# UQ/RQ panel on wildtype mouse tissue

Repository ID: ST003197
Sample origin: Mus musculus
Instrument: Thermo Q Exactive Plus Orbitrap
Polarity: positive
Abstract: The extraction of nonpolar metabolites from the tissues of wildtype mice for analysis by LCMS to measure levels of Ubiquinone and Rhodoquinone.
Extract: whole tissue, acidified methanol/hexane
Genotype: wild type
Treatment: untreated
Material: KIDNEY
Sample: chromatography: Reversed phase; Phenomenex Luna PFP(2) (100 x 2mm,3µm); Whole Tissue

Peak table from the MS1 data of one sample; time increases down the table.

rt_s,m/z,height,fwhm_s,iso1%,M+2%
105,830.510,2.2e4,3,-,-
105,853.513,3.6e4,14,-,-
105,874.489,2.0e4,25,-,-
106,858.521,3.3e4,3,-,-
106,709.510,1.9e4,12,-,-
106,813.666,4.3e4,9,-,-
106,880.603,1.7e4,1,-,-
106,704.588,1.7e4,1,-,-
107,763.461,2.1e4,14,-,-
107,815.541,2.1e4,25,-,-
107,834.595,3.1e4,12,-,-
107,816.714,2.4e4,1,-,-
108,868.476,3.5e4,58,-,-
108,858.531,3.0e4,10,-,-
108,878.588,1.7e4,2,-,-
108,814.672,3.8e4,3,-,-
108,801.677,2.1e4,1,-,-
109,808.516,4.6e4,180,-,-
109,929.588,1.7e4,2,-,-
110,816.700,2.8e4,3,-,-
110,840.551,2.1e4,1,-,-
110,785.498,1.6e4,1,-,-
110,704.574,1.5e4,1,-,-
110,840.538,2.1e4,1,-,-
110,816.701,2.5e4,1,-,-
110,862.650,2.2e4,2,-,-
110,869.477,1.9e4,1,-,-
111,809.519,1.8e4,1,-,-
111,814.670,4.2e4,1,-,-
111,835.609,1.5e4,2,-,-
112,816.715,2.2e4,4,-,-
112,801.699,2.9e4,70,-,-
112,784.581,2.1e4,5,-,-
112,840.541,1.8e4,1,-,-
112,800.627,2.7e4,13,-,-
112,809.499,2.5e4,11,-,-
112,704.589,2.1e4,7,-,-
112,834.594,2.6e4,2,-,-
112,704.575,1.7e4,2,-,-
113,840.558,1.6e4,1,-,-
113,876.548,2.1e4,5,-,-
113,838.548,3.1e4,2,-,-
114,890.596,2.7e4,1,-,-
114,834.594,2.7e4,2,-,-
114,816.699,2.7e4,2,-,-
115,856.521,2.1e4,18,-,-
115,842.602,1.6e4,3,-,-
115,814.649,3.5e4,4,-,-
115,880.604,1.8e4,1,-,-
116,876.546,1.8e4,1,-,-
116,834.618,3.2e4,1,-,-
116,758.225,3.1e4,134,-,-
116,816.713,2.5e4,5,-,-
116,929.582,1.9e4,27,-,-
116,890.592,3.0e4,42,-,-
116,880.585,1.5e4,1,-,-
116,784.579,1.8e4,4,-,-
117,876.552,1.8e4,8,-,-
118,700.530,2.0e4,17,-,-
118,834.595,2.7e4,5,-,-
119,814.649,3.7e4,2,-,-
119,806.512,3.8e4,2,-,-
119,858.524,2.6e4,3,-,-
119,785.516,1.7e4,11,-,-
120,876.566,1.7e4,2,-,-
120,816.699,3.0e4,2,35,-
120,806.490,4.5e4,2,-,-
121,801.677,2.3e4,2,-,-
121,811.617,3.4e4,83,-,-
121,840.539,2.1e4,2,-,-
121,941.484,2.0e4,58,-,-
121,816.714,2.3e4,1,-,-
122,830.567,2.0e4,2,-,-
122,727.548,1.9e4,15,-,-
122,869.484,1.6e4,16,-,-
122,704.575,1.8e4,5,-,-
122,858.535,2.4e4,3,-,-
122,809.519,2.2e4,5,-,-
122,704.586,1.8e4,1,-,-
123,885.546,1.9e4,11,-,-
123,880.590,1.7e4,7,-,-
123,931.526,1.6e4,6,-,-
123,796.571,2.7e4,69,34,-
124,806.489,4.2e4,1,-,-
124,840.541,1.9e4,9,45,-
124,800.628,2.7e4,28,-,-
124,830.566,2.2e4,2,-,-
124,716.533,2.1e4,51,-,-
124,784.581,1.8e4,3,-,-
124,858.530,2.5e4,8,-,-
125,822.476,1.6e4,1,-,-
125,604.536,3.4e4,209,-,-
125,704.586,1.9e4,5,-,-
125,835.601,1.6e4,6,-,-
125,816.713,2.3e4,2,-,-
126,868.474,2.1e4,11,-,-
126,876.556,1.8e4,4,-,-
126,806.512,4.0e4,5,-,-
126,801.675,2.1e4,2,-,-
126,809.518,1.9e4,4,-,-
126,831.575,1.7e4,2,-,-
127,635.540,1.7e4,18,-,-
127,809.497,2.2e4,2,-,-
128,830.577,2.4e4,3,-,-
128,784.580,2.1e4,2,-,-
128,816.714,2.5e4,2,-,-
128,876.551,2.2e4,5,-,-
129,834.595,2.8e4,16,-,-
129,880.608,2.0e4,3,-,-
129,709.509,1.7e4,39,-,-
129,814.670,4.1e4,16,-,-
129,704.574,1.8e4,2,-,-
129,822.463,1.7e4,2,-,-
129,832.244,2.3e4,149,-,-
130,806.489,3.7e4,2,-,-
130,814.649,3.1e4,1,-,-
130,798.539,5.8e4,98,-,-
130,830.575,2.4e4,4,-,-
130,886.551,1.6e4,2,-,-
130,878.622,4.9e4,4,57,-
130,838.548,3.4e4,22,-,-
130,835.621,1.9e4,2,-,-
130,815.543,1.6e4,2,-,-
130,813.666,4.5e4,29,-,-
130,804.559,1.7e4,12,-,-
131,785.515,1.9e4,18,-,-
131,784.584,2.2e4,2,-,-
131,856.529,1.6e4,3,-,-
131,880.622,1.7e4,2,-,-
131,809.519,1.8e4,2,-,-
131,806.513,3.5e4,14,-,-
131,747.568,1.6e4,3,-,-
132,704.585,1.8e4,2,-,-
132,858.530,2.5e4,17,-,-
132,876.564,2.0e4,2,62,-
132,814.668,4.3e4,1,-,-
133,860.515,1.5e4,7,-,-
133,722.499,1.8e4,1,-,-
133,807.494,2.1e4,3,-,-
134,747.576,1.6e4,2,-,-
134,822.477,1.6e4,17,-,-
134,704.574,1.9e4,1,-,-
134,799.544,3.2e4,72,-,-
134,931.532,1.6e4,7,-,-
134,880.595,1.7e4,4,-,-
135,831.562,1.6e4,14,-,-
135,840.557,1.9e4,4,40,-
135,816.700,2.8e4,2,-,-
136,784.578,2.1e4,1,-,-
136,868.477,1.8e4,22,-,-
136,834.239,1.6e4,119,52,-
136,813.662,4.1e4,3,-,-
137,809.519,1.8e4,11,-,-
137,876.550,2.0e4,6,-,-
137,704.585,1.9e4,5,-,-
138,878.615,1.7e4,1,-,-
139,765.535,1.6e4,13,-,-
139,727.547,1.5e4,20,-,-
139,840.548,2.0e4,5,-,-
139,856.522,1.7e4,2,71,-
139,815.544,1.7e4,12,-,-
139,876.556,1.9e4,2,-,-
140,801.699,3.0e4,21,-,-
140,816.713,2.6e4,8,-,-
141,863.620,1.6e4,3,-,-
141,816.698,2.8e4,3,-,-
142,876.566,2.0e4,1,-,-
142,856.516,1.7e4,1,-,-
142,929.583,1.6e4,21,-,-
142,840.540,2.0e4,2,-,-
142,902.573,2.2e4,57,33,-
143,801.677,2.1e4,2,-,-
143,834.595,3.0e4,7,-,-
143,880.590,1.6e4,5,-,-
144,704.581,1.8e4,2,-,-
144,816.700,3.0e4,3,-,-
145,747.566,1.8e4,13,-,-
145,863.640,4.3e4,5,-,-
145,704.576,2.4e4,4,-,-
145,840.542,1.9e4,8,-,-
145,876.553,1.9e4,5,-,-
146,864.613,1.8e4,2,-,-
146,816.714,2.5e4,4,-,-
146,856.524,1.6e4,5,-,-
146,806.560,2.7e4,1,-,-
146,784.582,2.0e4,2,-,-
146,809.495,1.9e4,3,-,-
146,876.557,1.9e4,5,-,-
148,856.521,1.5e4,1,-,-
149,809.519,1.7e4,3,-,-
149,734.569,2.6e4,67,-,-
149,931.527,1.9e4,12,-,-
149,806.560,2.8e4,8,-,-
150,815.546,1.6e4,5,-,-
150,858.528,1.9e4,6,-,-
150,801.698,2.6e4,6,-,-
151,876.560,2.3e4,3,44,-
151,704.573,2.0e4,3,-,-
151,747.564,1.8e4,6,-,-
151,813.676,3.1e4,2,-,-
